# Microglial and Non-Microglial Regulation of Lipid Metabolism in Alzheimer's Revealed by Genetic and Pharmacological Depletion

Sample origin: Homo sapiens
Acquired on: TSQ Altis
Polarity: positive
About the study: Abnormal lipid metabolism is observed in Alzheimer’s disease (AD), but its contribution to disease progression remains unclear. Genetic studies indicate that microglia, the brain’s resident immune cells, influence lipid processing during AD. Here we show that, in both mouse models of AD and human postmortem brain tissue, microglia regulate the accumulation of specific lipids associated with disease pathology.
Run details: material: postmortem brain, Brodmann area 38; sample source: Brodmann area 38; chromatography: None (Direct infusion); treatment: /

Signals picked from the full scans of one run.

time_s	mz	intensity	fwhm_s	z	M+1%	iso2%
4	604.0	2.8e5	7	-	-	-
5	752.6	4.5e5	4	-	-	-
5	721.8	3.3e5	4	-	-	-
5	542.0	2.3e5	4	-	-	-
5	587.8	1.8e5	7	-	-	-
7	639.6	4.9e5	6	-	-	-
7	590.8	5.0e5	4	-	-	-
7	782.0	3.0e5	5	-	-	-
7	844.2	2.2e5	5	-	-	-
8	698.2	2.7e5	4	-	-	-
8	798.2	2.7e5	5	-	-	-
9	836.2	4.0e5	4	-	-	-
